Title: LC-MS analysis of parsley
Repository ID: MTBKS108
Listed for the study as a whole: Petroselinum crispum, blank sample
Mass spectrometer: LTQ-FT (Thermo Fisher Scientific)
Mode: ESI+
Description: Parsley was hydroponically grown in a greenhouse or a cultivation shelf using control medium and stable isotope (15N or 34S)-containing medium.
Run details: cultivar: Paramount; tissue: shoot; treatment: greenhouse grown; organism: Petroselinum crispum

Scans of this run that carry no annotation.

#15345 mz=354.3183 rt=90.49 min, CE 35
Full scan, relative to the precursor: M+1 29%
295.1791; 9,
313.2720; 100,
331.0588; 39,
336.1960; 42

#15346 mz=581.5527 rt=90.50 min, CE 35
250.9492; 8,
267.1851; 10,
292.9481; 10,
295.2291; 13,
297.2367; 10,
305.1345; 12,
311.1050; 9,
319.1320; 9,
321.2475; 6,
349.2536; 13,
361.3264; 8,
365.1826; 9,
367.1330; 11,
375.3813; 7,
393.2236; 16,
395.0245; 10,
399.1528; 7,
409.2302; 32,
416.6613; 19,
417.2967; 6,
447.6552; 7,
451.4023; 9,
467.4584; 11,
481.5157; 10,
489.5450; 17,
491.3922; 6,
493.5923; 9,
507.3696; 11,
520.9734; 7,
521.6138; 19,
523.4157; 11,
545.1988; 16,
548.4167; 6,
551.4808; 6,
563.4012; 100,
564.2293; 18

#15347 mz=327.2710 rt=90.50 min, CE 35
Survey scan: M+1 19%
136.9896; 4,
175.0226; 4,
250.9937; 12,
252.9183; 18,
254.9118; 7,
269.2198; 3,
283.1477; 6,
293.2560; 3,
297.0802; 4,
311.1788; 100

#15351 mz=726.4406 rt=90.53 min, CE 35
242.0286; 4,
253.0360; 4,
254.7903; 4,
312.8669; 10,
325.2068; 4,
339.1700; 7,
349.3543; 7,
377.2640; 4,
399.1906; 6,
401.4362; 5,
443.3752; 9,
459.9629; 5,
461.3771; 10,
486.4698; 5,
493.4766; 8,
511.3650; 13,
529.3715; 100,
539.7136; 9,
540.4540; 4,
547.3694; 8,
582.5020; 5,
596.2236; 4,
615.5684; 4,
626.3669; 4,
636.4411; 4,
639.1073; 4,
642.5060; 4,
649.4151; 9,
666.5115; 7,
668.4758; 4,
673.2331; 14,
690.5672; 7,
691.4316; 14,
694.4506; 5,
708.1618; 5,
709.2280; 8

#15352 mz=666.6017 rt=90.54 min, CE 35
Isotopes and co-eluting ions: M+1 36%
233.2159; 28,
252.2582; 18,
265.0773; 28,
276.3213; 26,
284.8549; 39,
287.1856; 18,
313.2345; 27,
390.3475; 23,
392.1276; 29,
407.7944; 44,
410.2631; 54,
422.2182; 68,
437.4003; 21,
438.1346; 22,
460.4799; 38,
464.4479; 25,
467.0704; 26,
470.3156; 35,
483.5128; 25,
484.3054; 24,
492.4078; 28,
499.5292; 26,
511.2969; 24,
549.3459; 21,
584.9821; 18,
589.2469; 28,
602.5859; 23,
604.5433; 39,
606.3615; 45,
620.4536; 17,
631.4952; 36,
634.5361; 50,
648.2287; 89,
648.8298; 78,
649.6711; 100,
651.3052; 20

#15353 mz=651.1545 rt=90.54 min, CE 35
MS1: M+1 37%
270.9825; 100,
272.0284; 77,
433.1565; 6,
434.2421; 8,
491.5148; 4,
519.1429; 28,
520.1588; 73,
564.6177; 3,
566.0190; 12,
591.4466; 7,
608.0604; 5,
633.5532; 10,
634.3947; 7

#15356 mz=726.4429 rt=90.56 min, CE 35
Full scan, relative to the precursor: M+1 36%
292.8325; 7,
307.0916; 6,
351.3916; 4,
391.4689; 3,
401.4199; 4,
437.3876; 4,
443.0829; 5,
457.3010; 12,
461.4377; 18,
471.8078; 3,
484.3494; 4,
485.3719; 3,
511.4561; 39,
529.4409; 100,
547.5359; 5,
607.4813; 3,
619.2515; 4,
632.4869; 6,
647.5395; 9,
655.0279; 8,
663.3083; 3,
668.1202; 4,
672.6056; 6,
673.5378; 7,
676.3530; 3,
691.1678; 17,
708.5577; 7,
709.6570; 4

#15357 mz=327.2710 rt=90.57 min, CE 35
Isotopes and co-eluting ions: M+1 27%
99.0767; 3,
109.0817; 3,
174.9843; 9,
181.0311; 3,
183.0829; 8,
185.1411; 3,
197.0970; 6,
209.0566; 7,
229.2407; 3,
249.2127; 6,
251.0912; 10,
253.0039; 21,
255.2031; 14,
269.3204; 4,
287.2533; 5,
293.2159; 7,
297.2691; 5,
301.2083; 4,
311.2026; 100

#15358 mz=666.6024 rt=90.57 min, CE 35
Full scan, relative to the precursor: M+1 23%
186.8835; 18,
235.1135; 8,
251.1078; 7,
278.3478; 11,
312.2126; 8,
323.2693; 8,
329.1241; 9,
336.2559; 20,
340.1695; 14,
355.7061; 15,
369.7605; 17,
394.2934; 10,
414.5083; 9,
422.3858; 7,
426.4520; 11,
436.2940; 30,
466.1312; 13,
474.5418; 18,
491.1412; 7,
532.3576; 19,
535.1915; 11,
550.1181; 8,
601.8952; 21,
603.2061; 9,
606.2222; 22,
606.8534; 7,
607.5118; 7,
612.5502; 12,
613.2083; 13,
618.7043; 21,
622.1382; 16,
630.5620; 28,
632.0321; 8,
642.9974; 10,
648.3901; 100,
649.3390; 19

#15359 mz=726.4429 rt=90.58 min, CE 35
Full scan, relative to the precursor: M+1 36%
301.2467; 11,
307.2695; 8,
312.3037; 11,
312.9210; 7,
314.2990; 10,
321.3693; 7,
334.0389; 20,
335.0968; 8,
337.3616; 19,
352.9449; 15,
373.2468; 9,
462.5031; 19,
478.9944; 8,
494.4872; 12,
496.2118; 19,
512.3573; 10,
517.3428; 9,
525.3832; 29,
529.2563; 31,
530.4152; 100,
537.3016; 10,
539.4007; 18,
543.2708; 8,
550.5508; 8,
627.0314; 19,
653.0982; 10,
656.6920; 8,
663.0244; 9,
666.1340; 9,
669.4207; 13,
674.6638; 10,
679.3516; 11,
683.1220; 22,
691.4218; 18,
692.5538; 39,
709.4218; 23

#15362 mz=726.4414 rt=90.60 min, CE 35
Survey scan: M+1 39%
308.3394; 4,
419.3536; 4,
461.2095; 13,
495.7061; 3,
511.4495; 16,
529.4189; 100,
547.3146; 14,
605.0497; 5,
609.2744; 5,
666.2912; 5,
673.3407; 16,
690.7807; 4,
691.4384; 14,
698.0687; 3

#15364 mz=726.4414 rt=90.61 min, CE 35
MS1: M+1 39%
308.2789; 18,
322.0439; 5,
351.2887; 7,
353.2055; 6,
368.9966; 9,
371.3474; 11,
379.3728; 8,
383.3179; 14,
405.2081; 10,
414.4016; 6,
425.2964; 9,
438.1658; 6,
461.9406; 9,
473.0466; 13,
481.1527; 8,
507.4323; 6,
512.6099; 6,
529.2518; 12,
530.3968; 100,
596.9219; 5,
605.6644; 8,
611.6302; 5,
641.3812; 10,
646.3718; 6,
648.1320; 8,
653.1434; 9,
667.5035; 6,
674.5190; 26,
681.1393; 7,
682.8371; 12,
692.2615; 39,
695.6876; 5,
703.4614; 7,
707.8539; 8,
709.3279; 15,
710.0032; 7

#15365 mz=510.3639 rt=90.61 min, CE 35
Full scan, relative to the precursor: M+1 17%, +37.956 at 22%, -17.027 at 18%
165.9307; 9,
197.1012; 11,
236.0838; 11,
239.9040; 7,
265.3129; 8,
268.0160; 14,
279.3193; 12,
286.2397; 19,
292.0558; 12,
303.3533; 11,
306.2736; 9,
310.1486; 10,
311.9382; 11,
321.2481; 22,
323.3555; 9,
341.9847; 10,
349.2681; 7,
360.1389; 9,
370.3631; 43,
377.2829; 14,
390.6533; 41,
391.4438; 12,
392.2244; 7,
406.3415; 12,
410.1351; 10,
415.7877; 9,
427.8596; 11,
434.9598; 22,
450.4552; 38,
453.3388; 22,
462.9913; 6,
465.4202; 18,
473.9979; 30,
478.8327; 17,
492.2122; 100,
493.1859; 23

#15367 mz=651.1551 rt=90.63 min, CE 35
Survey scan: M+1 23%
271.0462; 100,
433.2820; 4,
475.0549; 4,
519.1381; 62,
565.0960; 6

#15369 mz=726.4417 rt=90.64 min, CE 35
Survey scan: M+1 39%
297.0480; 7,
369.4442; 5,
375.6790; 9,
407.7632; 5,
441.1157; 9,
444.2798; 5,
450.3331; 5,
456.1083; 9,
461.3905; 8,
462.5165; 11,
480.3508; 7,
511.1415; 7,
512.3523; 6,
523.6017; 5,
529.3579; 8,
530.3475; 100,
535.5484; 5,
537.4017; 5,
545.6332; 5,
548.4448; 13,
561.6478; 5,
565.5616; 6,
579.0065; 6,
593.2176; 5,
609.2458; 5,
633.2394; 5,
639.5759; 5,
656.6871; 12,
667.6966; 4,
674.4794; 18,
681.6465; 6,
691.7576; 8,
692.7132; 14,
696.1503; 5,
709.0266; 34,
710.0907; 13

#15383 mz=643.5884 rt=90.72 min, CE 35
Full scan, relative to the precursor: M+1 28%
193.0943; 11,
207.1143; 16,
221.1706; 11,
242.2159; 15,
268.7757; 16,
279.0170; 31,
285.9372; 12,
291.0443; 26,
295.1624; 93,
320.7215; 11,
321.3343; 30,
337.3427; 19,
350.8994; 19,
367.0367; 28,
397.2003; 12,
441.1912; 16,
446.2294; 15,
459.0275; 12,
469.1162; 14,
477.1556; 17,
485.3358; 11,
496.4202; 17,
510.4330; 21,
511.4018; 40,
515.5807; 9,
516.4528; 11,
555.4510; 14,
556.6658; 14,
583.5251; 26,
585.2960; 38,
600.5554; 20,
607.1740; 59,
609.1739; 35,
614.8253; 11,
625.1941; 100,
626.5151; 47

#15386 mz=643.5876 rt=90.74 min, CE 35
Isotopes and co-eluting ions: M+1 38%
208.8885; 20,
215.9846; 14,
235.1569; 13,
237.1678; 26,
309.3024; 22,
312.2261; 23,
322.8631; 17,
325.1792; 29,
332.9248; 16,
349.3286; 34,
397.4525; 25,
441.0719; 30,
449.3106; 18,
451.7638; 15,
461.1990; 22,
467.1600; 25,
469.2060; 17,
494.3669; 16,
495.4507; 16,
500.3318; 16,
504.4907; 13,
512.9694; 14,
523.6354; 35,
525.2878; 34,
531.6022; 15,
558.6364; 16,
567.1616; 16,
571.3580; 24,
579.6468; 13,
581.6409; 22,
583.0411; 36,
583.9073; 16,
585.2207; 50,
613.1882; 14,
625.3611; 100,
633.8672; 22

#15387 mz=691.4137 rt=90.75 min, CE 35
257.0333; 8,
349.2408; 3,
357.1793; 100,
365.0361; 3,
445.0916; 4,
501.3948; 8,
511.2714; 15,
529.3154; 35,
630.6145; 3,
633.3309; 4,
645.2029; 5,
655.2734; 7,
673.4584; 26

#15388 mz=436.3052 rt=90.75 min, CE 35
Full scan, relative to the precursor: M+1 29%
147.8418; 10,
188.1647; 5,
203.1326; 7,
210.0238; 10,
234.8947; 16,
245.2083; 10,
249.1030; 9,
270.2914; 12,
291.2165; 5,
296.2480; 12,
300.3311; 12,
323.0182; 7,
333.3745; 12,
334.1633; 11,
335.3880; 12,
339.0641; 8,
355.3502; 7,
359.0818; 11,
368.1585; 5,
372.6706; 21,
374.3501; 25,
376.2931; 21,
377.1642; 13,
378.4100; 9,
380.7804; 9,
383.0898; 12,
386.2568; 6,
387.0456; 10,
396.6866; 5,
398.1451; 7,
400.3088; 27,
404.6982; 5,
407.4078; 6,
417.1648; 11,
418.2143; 100,
419.0761; 26

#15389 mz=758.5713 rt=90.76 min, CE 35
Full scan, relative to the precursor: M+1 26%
301.2825; 30,
342.8257; 11,
348.0782; 12,
351.2102; 11,
425.2661; 27,
461.5022; 16,
462.2759; 25,
467.3285; 26,
491.6020; 18,
502.4266; 14,
509.6840; 20,
516.4468; 16,
525.4561; 31,
529.4681; 26,
543.3941; 25,
549.4788; 22,
561.3736; 100,
565.2635; 15,
573.3091; 21,
578.5623; 11,
587.2491; 10,
605.3974; 18,
624.0191; 26,
628.2413; 19,
651.5044; 15,
665.9501; 18,
668.6904; 18,
670.1575; 24,
691.3405; 16,
697.5049; 19,
698.8514; 13,
705.3740; 12,
712.1250; 10,
713.5076; 17,
722.5013; 10,
740.8441; 73

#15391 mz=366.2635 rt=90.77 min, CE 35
122.0791; 4,
135.9942; 3,
149.1102; 10,
151.1611; 5,
154.9272; 5,
160.8929; 3,
168.1140; 4,
178.9434; 13,
189.0165; 4,
203.8817; 3,
206.9552; 13,
217.2170; 7,
235.0567; 43,
237.0902; 5,
238.1200; 8,
239.1442; 5,
265.7369; 20,
268.1993; 5,
278.0193; 3,
308.1801; 6,
316.1436; 4,
320.1697; 11,
321.0822; 5,
321.6833; 4,
322.8876; 7,
324.1552; 5,
330.0526; 3,
348.2778; 100,
349.2889; 15,
356.9414; 13

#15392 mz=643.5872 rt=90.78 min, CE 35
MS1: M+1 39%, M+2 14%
271.2573; 13,
293.3533; 27,
297.2245; 13,
307.1837; 29,
311.0201; 36,
357.0236; 20,
365.3186; 17,
377.1558; 16,
381.3106; 13,
393.1967; 22,
399.2273; 26,
449.4072; 22,
452.9825; 19,
465.1600; 13,
469.2385; 14,
473.8264; 14,
476.4514; 22,
483.9323; 18,
490.3692; 15,
495.2906; 14,
497.1255; 13,
511.4710; 31,
513.4779; 13,
523.4498; 15,
539.1268; 13,
555.5184; 33,
558.5406; 15,
569.3209; 31,
582.8170; 16,
583.6447; 24,
584.9223; 20,
589.6467; 20,
602.1059; 14,
612.5236; 14,
620.5623; 18,
625.3224; 100

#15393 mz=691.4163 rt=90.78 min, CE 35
257.1776; 10,
357.2715; 100,
459.5024; 3,
501.3252; 3,
511.4548; 8,
527.5220; 4,
528.9449; 6,
529.5604; 28,
631.6208; 3,
672.6371; 3,
673.4651; 19

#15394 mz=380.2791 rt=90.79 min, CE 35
121.9268; 3,
123.0025; 7,
134.1744; 7,
151.9995; 4,
152.9198; 4,
162.0265; 4,
197.0539; 7,
207.2645; 7,
217.1690; 13,
217.9091; 6,
218.7892; 6,
220.0532; 7,
221.0414; 5,
223.1772; 5,
233.8299; 10,
235.1971; 9,
253.1841; 7,
260.0972; 4,
261.2550; 3,
262.1781; 5,
266.2719; 4,
278.1129; 21,
279.2724; 15,
279.9467; 12,
292.2743; 13,
293.3553; 6,
294.3124; 11,
314.1177; 4,
316.9326; 4,
321.2951; 6,
336.7278; 4,
338.6608; 8,
344.7358; 6,
348.2081; 9,
362.2513; 100,
363.4338; 9

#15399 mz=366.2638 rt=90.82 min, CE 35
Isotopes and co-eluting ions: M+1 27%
179.1429; 4,
181.1862; 4,
184.2243; 3,
196.8499; 3,
201.0623; 4,
217.1566; 8,
223.2417; 5,
234.9084; 12,
246.9628; 3,
248.2340; 4,
266.1022; 22,
278.1323; 3,
290.1870; 5,
307.0519; 4,
308.1812; 7,
320.3640; 8,
323.3714; 5,
324.9922; 5,
338.0248; 4,
348.1667; 100,
349.2849; 15,
351.2296; 5,
356.9644; 6

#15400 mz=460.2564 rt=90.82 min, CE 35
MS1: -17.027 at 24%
148.8232; 10,
169.0600; 21,
176.9865; 11,
181.1501; 27,
220.2169; 12,
224.2503; 9,
250.2985; 11,
258.7999; 11,
293.1820; 9,
293.9356; 36,
295.0728; 70,
297.1293; 24,
311.0091; 17,
326.7047; 17,
329.0017; 16,
349.3219; 9,
354.6781; 14,
357.3325; 12,
370.3635; 20,
371.9579; 25,
376.7507; 9,
383.3768; 22,
386.3696; 8,
391.0216; 12,
398.7767; 21,
411.2082; 53,
423.9137; 49,
424.6524; 51,
429.0167; 55,
432.4522; 26,
442.4450; 100,
443.4352; 12

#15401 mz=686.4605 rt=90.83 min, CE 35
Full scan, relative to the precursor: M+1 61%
196.1672; 10,
315.9848; 9,
342.8781; 9,
348.1446; 33,
354.2773; 16,
378.1882; 12,
399.9886; 13,
416.9352; 11,
425.2976; 33,
435.0831; 12,
435.9476; 10,
475.3192; 7,
493.4689; 10,
497.5518; 16,
501.6937; 10,
514.2700; 12,
515.8651; 18,
524.6089; 14,
526.2968; 26,
530.6603; 7,
544.3101; 20,
553.6164; 26,
556.0823; 12,
581.3871; 11,
583.3676; 13,
588.8019; 8,
594.5695; 39,
626.2700; 100,
635.6355; 8,
640.2073; 8,
646.4188; 13,
649.7300; 10,
651.0414; 30,
654.0165; 13,
668.3868; 63,
669.2393; 18

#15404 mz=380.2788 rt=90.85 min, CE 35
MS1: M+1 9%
122.9149; 3,
146.9070; 3,
149.1407; 5,
151.1685; 4,
176.0491; 7,
180.0519; 3,
185.8261; 6,
189.0956; 9,
193.1829; 9,
196.0933; 6,
205.9664; 5,
207.1205; 22,
219.1811; 7,
234.8880; 6,
240.2477; 5,
262.1522; 5,
264.1021; 7,
278.2112; 4,
280.3086; 15,
289.2107; 6,
296.2651; 8,
306.2505; 4,
308.0088; 7,
318.0864; 8,
321.0107; 9,
330.2335; 5,
331.1829; 6,
336.3907; 4,
339.2453; 5,
344.1634; 6,
352.2943; 4,
353.3118; 6,
360.3265; 6,
362.2769; 100,
363.3395; 11,
365.3687; 16

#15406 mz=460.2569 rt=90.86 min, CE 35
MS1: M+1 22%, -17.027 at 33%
165.0599; 7,
215.0277; 14,
221.9802; 8,
238.8233; 6,
255.2191; 13,
256.2217; 10,
260.2389; 10,
267.8028; 10,
269.3202; 12,
279.2143; 16,
282.9704; 30,
294.3138; 8,
300.8857; 18,
302.1971; 6,
313.2540; 11,
321.0336; 6,
329.2049; 13,
339.0152; 9,
345.2541; 12,
369.4277; 22,
373.1213; 9,
382.4461; 25,
384.3767; 15,
385.0016; 26,
392.2332; 23,
393.1402; 16,
396.8934; 10,
414.2881; 9,
415.3922; 10,
424.3533; 62,
425.0208; 100,
441.9831; 68,
443.1555; 83,
446.2673; 25,
450.6994; 27,
455.3728; 16

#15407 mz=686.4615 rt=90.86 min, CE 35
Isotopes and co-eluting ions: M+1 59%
242.7227; 12,
257.3073; 14,
283.0839; 15,
338.3231; 22,
353.2534; 13,
355.8869; 9,
359.2949; 12,
367.3424; 10,
383.3918; 9,
393.1584; 9,
403.1584; 11,
422.2012; 13,
424.2952; 11,
442.3889; 9,
475.2813; 20,
482.0386; 14,
488.9886; 14,
526.4227; 11,
545.5303; 26,
554.4253; 14,
557.5402; 18,
560.2979; 11,
574.2538; 30,
615.2411; 16,
618.7061; 12,
626.1532; 39,
633.2061; 27,
637.0036; 15,
637.8193; 12,
643.5434; 24,
650.2278; 17,
651.3017; 31,
655.5060; 17,
667.2370; 13,
668.3072; 100,
669.1945; 47

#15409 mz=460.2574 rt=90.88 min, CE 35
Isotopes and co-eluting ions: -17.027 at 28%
136.9711; 11,
146.8812; 12,
187.0687; 10,
191.1522; 6,
193.2062; 5,
196.9943; 12,
207.1101; 7,
243.1489; 8,
267.0663; 13,
272.0363; 5,
286.1167; 7,
297.2668; 15,
361.4308; 9,
378.7174; 5,
380.7223; 5,
383.1077; 8,
395.6585; 10,
397.4327; 30,
400.4009; 5,
404.2981; 14,
407.1857; 21,
409.2933; 13,
411.2267; 8,
414.4760; 18,
424.8921; 72,
432.3943; 30,
437.1966; 10,
441.0246; 5,
442.3418; 100,
443.2453; 19

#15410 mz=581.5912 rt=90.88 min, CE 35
213.0167; 6,
238.1617; 7,
287.1398; 6,
337.1255; 6,
338.9551; 5,
349.1311; 8,
365.3834; 6,
375.3604; 8,
381.2102; 8,
383.0670; 11,
393.4423; 16,
395.1542; 6,
407.3936; 22,
415.1915; 9,
417.0647; 30,
433.3730; 7,
445.2914; 10,
449.0804; 6,
451.4503; 5,
453.1979; 7,
481.3710; 7,
487.5031; 11,
489.4306; 17,
493.2773; 7,
497.3188; 7,
505.4018; 15,
507.5084; 13,
512.0364; 14,
521.2708; 13,
523.7679; 8,
524.9567; 6,
527.9135; 7,
545.2208; 13,
549.0631; 8,
563.3437; 100,
564.2214; 18

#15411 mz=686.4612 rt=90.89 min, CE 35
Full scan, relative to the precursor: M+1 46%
199.0185; 27,
229.0186; 20,
238.1982; 25,
265.0988; 28,
291.9841; 38,
341.3523; 36,
352.1387; 33,
355.3635; 17,
359.2974; 50,
363.2056; 17,
365.1232; 21,
367.4198; 30,
387.0524; 22,
395.3459; 45,
407.4605; 18,
417.4389; 19,
440.8569; 29,
442.3491; 21,
487.9633; 70,
497.4241; 36,
505.5701; 18,
516.3534; 30,
524.0674; 25,
584.1713; 45,
589.9943; 40,
598.3803; 23,
626.1056; 70,
627.3427; 54,
628.3963; 42,
633.1392; 40,
640.1761; 42,
650.6765; 36,
651.3796; 74,
658.0738; 17,
668.1794; 43,
669.1398; 100

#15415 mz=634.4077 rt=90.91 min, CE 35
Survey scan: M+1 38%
335.1116; 3,
378.3983; 5,
407.4747; 4,
493.4641; 100,
591.2406; 23,
616.5185; 67

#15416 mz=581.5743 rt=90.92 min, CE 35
251.2021; 5,
258.8781; 5,
263.3115; 5,
287.1303; 5,
297.2248; 5,
333.1971; 8,
335.2861; 6,
338.8276; 5,
351.3632; 7,
361.4120; 6,
379.1064; 8,
383.2724; 6,
392.9877; 10,
393.9164; 6,
417.2246; 19,
429.3156; 5,
445.4374; 6,
449.2978; 6,
451.3120; 10,
465.2232; 6,
489.4105; 17,
493.4532; 8,
497.7512; 5,
507.5963; 15,
511.6945; 6,
512.4427; 5,
513.3638; 8,
521.3049; 9,
522.5948; 7,
523.3633; 10,
535.6187; 9,
537.4809; 5,
539.2206; 9,
545.2546; 11,
563.3534; 100,
564.2574; 5

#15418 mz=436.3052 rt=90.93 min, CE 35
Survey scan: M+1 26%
150.9333; 15,
162.8787; 6,
190.8301; 11,
203.1711; 10,
209.1238; 10,
212.9587; 6,
217.9501; 6,
230.9963; 6,
235.2807; 6,
250.1171; 6,
266.1465; 6,
268.3210; 7,
275.2208; 46,
296.3002; 7,
301.8026; 7,
308.9508; 6,
315.3646; 10,
318.2060; 7,
318.8325; 6,
333.3205; 6,
335.1412; 14,
336.3605; 9,
339.1804; 10,
342.3064; 12,
348.0474; 29,
361.1846; 7,
372.3481; 22,
376.4604; 25,
389.9904; 10,
391.3085; 9,
400.3458; 15,
404.6744; 9,
408.4519; 8,
418.3165; 100,
419.3308; 8,
427.2065; 20

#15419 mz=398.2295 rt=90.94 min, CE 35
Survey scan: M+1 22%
120.9596; 7,
147.1077; 5,
156.8814; 3,
163.8329; 4,
175.0943; 10,
185.1054; 4,
207.0704; 3,
208.0656; 4,
208.8618; 5,
221.1978; 8,
229.1358; 5,
238.8800; 7,
247.0045; 4,
290.1208; 5,
290.9227; 5,
300.2107; 12,
301.2842; 6,
309.2544; 23,
323.2399; 6,
324.3484; 14,
336.2123; 7,
337.2176; 6,
338.2159; 8,
338.9413; 15,
340.1041; 13,
352.7678; 13,
353.6911; 6,
362.3460; 23,
367.2212; 6,
379.7031; 73,
380.3711; 100,
381.1047; 6,
388.8262; 7

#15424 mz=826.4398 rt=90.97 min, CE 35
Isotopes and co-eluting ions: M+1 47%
632.3360; 15,
646.3380; 16,
664.2819; 100

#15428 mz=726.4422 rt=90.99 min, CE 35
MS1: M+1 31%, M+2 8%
297.2169; 3,
307.2778; 4,
419.4244; 5,
421.3287; 5,
436.9949; 4,
455.4844; 4,
457.3531; 3,
461.3336; 20,
501.4291; 6,
511.3929; 36,
528.8913; 13,
529.5068; 100,
547.5028; 9,
605.4915; 4,
673.4618; 21,
691.2970; 20

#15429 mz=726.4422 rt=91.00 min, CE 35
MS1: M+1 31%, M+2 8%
298.2433; 10,
308.2847; 7,
309.2805; 7,
311.1928; 8,
316.9511; 6,
335.1205; 8,
340.9149; 7,
369.2603; 6,
371.3220; 13,
395.3983; 6,
407.2026; 7,
461.4979; 6,
463.4575; 7,
491.0237; 6,
497.2237; 6,
511.3181; 13,
512.3392; 36,
518.6752; 7,
529.6003; 37,
530.3735; 100,
541.3566; 6,
548.5366; 11,
555.3979; 9,
563.4810; 6,
565.4477; 7,
567.4252; 6,
605.5033; 5,
606.3252; 9,
637.3937; 7,
667.5964; 5,
674.5239; 18,
690.9300; 6,
692.0752; 12,
692.6941; 6,
708.8408; 6,
709.5274; 34
